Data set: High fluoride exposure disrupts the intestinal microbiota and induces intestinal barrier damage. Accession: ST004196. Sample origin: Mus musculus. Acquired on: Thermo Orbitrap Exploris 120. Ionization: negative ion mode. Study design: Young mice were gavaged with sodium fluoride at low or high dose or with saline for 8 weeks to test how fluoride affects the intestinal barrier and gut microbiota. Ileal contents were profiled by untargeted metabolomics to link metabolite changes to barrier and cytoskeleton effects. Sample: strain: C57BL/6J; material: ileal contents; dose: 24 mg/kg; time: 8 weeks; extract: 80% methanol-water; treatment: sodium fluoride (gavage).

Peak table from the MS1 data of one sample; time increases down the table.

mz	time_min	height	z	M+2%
75.0086	1.74	1.6e6	-	-
89.0242	1.76	4.0e6	-	-
318.0091	1.77	6.5e5	-	-
474.0722	1.78	1.0e6	1	6
548.1478	1.78	9.4e5	-	-
215.0324	1.78	1.3e6	-	-
367.1236	1.78	5.6e5	1	-
548.2563	1.79	1.4e6	1	5
712.2188	1.79	1.3e6	1	11
593.1456	1.79	1.3e6	1	11
421.0425	1.79	7.7e5	1	8
235.0719	1.79	6.1e5	1	-
299.9725	1.79	2.1e6	1	33
187.0608	1.79	6.7e5	1	-
289.9438	1.80	3.0e6	1	62
419.0456	1.80	2.3e6	-	-
205.0714	1.81	1.0e6	1	-
89.0242	1.82	4.1e6	-	-
288.1559	1.82	5.5e5	-	-
460.2039	1.85	5.2e5	-	-
75.0086	1.85	1.5e6	-	-
115.0398	1.88	8.4e5	-	-
341.1178	1.88	6.1e5	-	-
75.0086	1.89	1.5e6	-	-
340.1140	1.90	3.8e6	-	-
115.0398	1.90	8.5e5	-	-
353.1457	1.93	6.1e5	-	-
244.1298	1.95	7.0e5	-	-
112.9854	1.97	5.8e5	-	-
160.8417	1.98	1.7e6	-	-
88.9879	1.99	1.1e6	-	-
201.1241	2.02	1.5e6	1	-
293.1137	2.02	6.0e5	-	-
207.9308	2.03	5.1e5	-	-
112.9854	2.04	5.7e5	-	-
88.9879	2.05	1.2e6	1	-
75.0086	2.09	1.5e6	-	-
225.0877	2.11	3.2e6	-	-
75.0086	2.15	1.5e6	-	-
88.9879	2.16	1.4e6	-	-
